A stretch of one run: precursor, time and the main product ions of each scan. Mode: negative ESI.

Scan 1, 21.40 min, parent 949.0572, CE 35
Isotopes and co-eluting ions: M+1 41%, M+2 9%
[299.0706, 6.3]; [300.0236, 4.3]; [602.1946, 2.4]; [886.0731, 2.9]; [895.8964, 3.0]; [903.9599, 10.1]; [913.2422, 24.8]; [914.0087, 75.4]; [931.2087, 35.3]; [931.8553, 100.0]

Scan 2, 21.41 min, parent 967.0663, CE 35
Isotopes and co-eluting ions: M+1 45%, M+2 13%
[301.0854, 58.6]; [613.0988, 14.8]; [827.1372, 15.9]; [886.6970, 55.3]; [905.0227, 24.5]; [906.3928, 15.6]; [930.2937, 24.2]; [933.0512, 18.3]; [934.9571, 100.0]; [948.6924, 74.7]

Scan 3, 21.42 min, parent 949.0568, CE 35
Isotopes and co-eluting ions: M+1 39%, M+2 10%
[299.1084, 6.4]; [317.0156, 2.0]; [595.1163, 1.4]; [600.9477, 2.6]; [869.0464, 1.1]; [884.9637, 4.1]; [894.8915, 2.2]; [902.8749, 5.8]; [912.7540, 69.4]; [930.7830, 100.0]

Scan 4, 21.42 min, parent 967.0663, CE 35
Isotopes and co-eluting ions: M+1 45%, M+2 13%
[301.2016, 11.4]; [442.8698, 7.0]; [633.9984, 7.2]; [887.9318, 8.1]; [899.0759, 6.7]; [905.5831, 33.0]; [924.0445, 7.5]; [934.9697, 18.3]; [948.5588, 62.0]; [949.6285, 100.0]

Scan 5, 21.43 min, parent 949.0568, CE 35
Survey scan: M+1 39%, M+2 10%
[299.0714, 6.8]; [300.0608, 2.9]; [601.0864, 2.8]; [885.8987, 4.7]; [895.6899, 2.4]; [903.8901, 8.3]; [913.0408, 16.1]; [913.8431, 71.4]; [930.9150, 19.5]; [931.7728, 100.0]

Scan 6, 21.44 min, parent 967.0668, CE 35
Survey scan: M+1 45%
[301.3517, 11.3]; [303.0171, 14.0]; [445.1830, 13.9]; [463.2051, 18.8]; [612.8870, 20.9]; [697.1639, 11.5]; [886.9112, 21.8]; [895.0232, 18.8]; [934.8687, 90.6]; [948.8733, 100.0]

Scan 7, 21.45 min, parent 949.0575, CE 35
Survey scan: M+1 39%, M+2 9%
[299.1091, 7.6]; [300.8948, 1.4]; [316.8687, 1.5]; [601.0980, 3.0]; [868.7477, 1.6]; [885.0466, 4.2]; [886.8451, 2.0]; [902.9282, 8.5]; [912.8456, 70.5]; [930.7484, 100.0]

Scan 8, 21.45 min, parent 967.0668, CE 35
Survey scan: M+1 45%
[635.2864, 12.9]; [904.6729, 23.5]; [905.8163, 25.5]; [918.1496, 6.2]; [923.5113, 9.3]; [931.9477, 12.8]; [934.8624, 24.0]; [940.9763, 6.5]; [948.7793, 54.0]; [949.7850, 100.0]

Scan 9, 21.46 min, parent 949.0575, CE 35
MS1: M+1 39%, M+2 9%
[299.0010, 8.3]; [300.0602, 2.1]; [600.9539, 2.0]; [601.9527, 2.5]; [885.9974, 4.0]; [903.9172, 7.2]; [913.2299, 33.3]; [913.8827, 62.5]; [930.8697, 25.4]; [931.8141, 100.0]

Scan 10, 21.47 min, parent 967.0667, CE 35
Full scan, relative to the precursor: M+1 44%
[301.1255, 18.5]; [328.1520, 15.3]; [445.0886, 16.7]; [558.7874, 13.4]; [613.1743, 13.1]; [905.0869, 13.2]; [910.7751, 19.3]; [920.5990, 21.4]; [934.9830, 100.0]; [948.6657, 79.7]

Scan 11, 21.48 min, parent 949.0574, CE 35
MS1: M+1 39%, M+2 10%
[271.0266, 1.3]; [299.0213, 8.8]; [301.1730, 1.8]; [317.0046, 2.4]; [600.9893, 2.4]; [884.8253, 4.5]; [894.7596, 2.0]; [902.8647, 8.7]; [912.7440, 66.8]; [930.7396, 100.0]

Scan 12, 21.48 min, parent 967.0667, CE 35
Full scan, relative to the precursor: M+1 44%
[422.0974, 6.0]; [436.1632, 5.6]; [757.6248, 12.0]; [905.8990, 21.8]; [923.7177, 6.9]; [934.9507, 40.8]; [944.9598, 8.3]; [948.2471, 22.0]; [948.9478, 77.8]; [949.7311, 100.0]

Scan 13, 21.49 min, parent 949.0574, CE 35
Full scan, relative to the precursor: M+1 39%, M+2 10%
[299.0340, 6.3]; [300.0786, 3.8]; [602.0574, 2.7]; [885.8911, 3.1]; [895.7215, 2.1]; [903.8733, 7.7]; [913.2033, 20.8]; [913.9378, 66.8]; [931.0932, 26.0]; [931.8132, 100.0]

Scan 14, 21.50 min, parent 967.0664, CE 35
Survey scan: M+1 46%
[299.1467, 10.3]; [327.1722, 10.8]; [587.4545, 7.0]; [765.3300, 8.4]; [819.9688, 8.8]; [905.1308, 31.4]; [906.8976, 14.1]; [922.8831, 15.0]; [934.8286, 58.0]; [948.8633, 100.0]

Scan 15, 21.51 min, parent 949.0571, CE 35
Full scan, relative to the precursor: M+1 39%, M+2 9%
[299.0767, 9.8]; [317.0789, 1.6]; [601.0037, 3.8]; [884.9025, 4.6]; [886.8749, 1.8]; [894.8309, 1.6]; [902.7857, 7.1]; [912.2868, 9.1]; [912.8981, 69.7]; [930.7653, 100.0]

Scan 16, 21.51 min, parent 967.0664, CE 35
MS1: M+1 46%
[300.8525, 9.2]; [634.9335, 6.7]; [767.2236, 6.4]; [794.6693, 4.7]; [905.8288, 17.3]; [922.4326, 4.4]; [934.8297, 25.1]; [936.0862, 4.4]; [948.8133, 56.4]; [949.8049, 100.0]

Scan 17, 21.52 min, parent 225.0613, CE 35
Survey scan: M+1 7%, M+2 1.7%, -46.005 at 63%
[178.9501, 100.0]; [207.1040, 2.1]

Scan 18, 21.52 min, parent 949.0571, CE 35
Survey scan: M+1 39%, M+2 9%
[298.9956, 9.7]; [300.0668, 4.5]; [886.0530, 4.2]; [895.9141, 2.3]; [903.2019, 3.0]; [904.0330, 7.9]; [912.9799, 16.1]; [913.8342, 82.6]; [931.1224, 42.7]; [931.8530, 100.0]

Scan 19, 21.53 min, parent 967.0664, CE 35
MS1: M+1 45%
[417.2533, 4.3]; [612.1810, 9.2]; [615.3414, 5.2]; [634.8984, 4.7]; [815.1497, 16.6]; [884.3325, 7.4]; [904.7527, 18.1]; [922.6663, 5.2]; [934.8351, 23.4]; [948.9122, 100.0]

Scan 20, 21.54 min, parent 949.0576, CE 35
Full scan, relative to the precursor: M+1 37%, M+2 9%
[271.1155, 1.8]; [299.0839, 8.0]; [317.0010, 1.6]; [601.0772, 3.7]; [885.0073, 3.1]; [894.9439, 2.0]; [902.8461, 8.1]; [912.2291, 7.5]; [912.8373, 62.8]; [930.7238, 100.0]

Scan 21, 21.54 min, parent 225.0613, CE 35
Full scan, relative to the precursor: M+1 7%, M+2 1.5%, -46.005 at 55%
[179.0184, 100.0]; [207.1407, 2.2]

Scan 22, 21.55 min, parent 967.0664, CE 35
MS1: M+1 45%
[302.1522, 4.3]; [632.7681, 6.2]; [755.0881, 4.7]; [895.8956, 6.4]; [905.7906, 34.7]; [931.5615, 5.7]; [934.9799, 15.3]; [935.6933, 4.3]; [949.1109, 6.6]; [949.7397, 100.0]

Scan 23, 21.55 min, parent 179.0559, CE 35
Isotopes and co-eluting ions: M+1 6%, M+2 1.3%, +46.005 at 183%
[71.0180, 9.6]; [86.9443, 12.1]; [89.0500, 77.4]; [101.0447, 9.7]; [113.0560, 20.3]; [118.9697, 51.0]; [130.9319, 27.5]; [143.0137, 95.7]; [148.9794, 24.5]; [160.9458, 100.0]

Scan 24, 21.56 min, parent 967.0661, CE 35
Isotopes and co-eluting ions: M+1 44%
[327.0740, 5.5]; [570.9726, 5.1]; [739.6438, 5.6]; [904.9832, 28.8]; [915.9539, 4.7]; [922.8542, 9.5]; [933.0353, 7.2]; [934.7178, 8.7]; [944.0446, 6.0]; [948.7283, 100.0]

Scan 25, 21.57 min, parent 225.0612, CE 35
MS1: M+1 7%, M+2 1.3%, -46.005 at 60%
[179.0285, 100.0]; [207.0287, 3.4]

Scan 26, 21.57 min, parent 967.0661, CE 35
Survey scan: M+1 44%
[397.1465, 7.2]; [796.9152, 8.5]; [798.2957, 7.2]; [815.5695, 8.4]; [835.1089, 9.2]; [905.9977, 38.0]; [934.6196, 13.6]; [935.8541, 7.9]; [948.7697, 8.7]; [949.9096, 100.0]

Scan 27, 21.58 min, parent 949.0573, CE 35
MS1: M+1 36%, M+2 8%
[271.0314, 2.5]; [299.0920, 9.5]; [317.0585, 2.2]; [601.1157, 3.7]; [884.8795, 3.4]; [886.9818, 2.2]; [902.8461, 8.2]; [912.7812, 87.6]; [930.2094, 9.1]; [930.8453, 100.0]

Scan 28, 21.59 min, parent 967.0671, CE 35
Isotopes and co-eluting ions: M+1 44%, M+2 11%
[300.9351, 7.1]; [425.2053, 8.2]; [665.0013, 9.6]; [815.0009, 6.1]; [887.2712, 6.8]; [905.2260, 12.9]; [934.7752, 73.1]; [948.6917, 100.0]; [949.4255, 8.1]; [950.3906, 5.9]

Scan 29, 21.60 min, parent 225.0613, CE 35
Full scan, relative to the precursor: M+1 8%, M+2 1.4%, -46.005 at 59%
[178.9340, 100.0]; [207.0343, 3.1]

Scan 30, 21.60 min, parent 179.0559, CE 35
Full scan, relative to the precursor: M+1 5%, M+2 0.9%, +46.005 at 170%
[70.9788, 12.5]; [87.0306, 12.3]; [88.9718, 87.5]; [101.0378, 12.9]; [113.0539, 21.8]; [118.9880, 49.8]; [131.0405, 24.0]; [143.0134, 93.4]; [149.0710, 14.9]; [160.8867, 100.0]

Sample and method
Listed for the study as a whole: Jatropha curcas, blank sample
Instrument: LTQ-Orbitrap XL (Thermo Fisher Scientific)
This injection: tissue: fruit; dev stage: stage 3; organism: Jatropha curcas; isolate: KDRI2022_SE15_JC0003
Study: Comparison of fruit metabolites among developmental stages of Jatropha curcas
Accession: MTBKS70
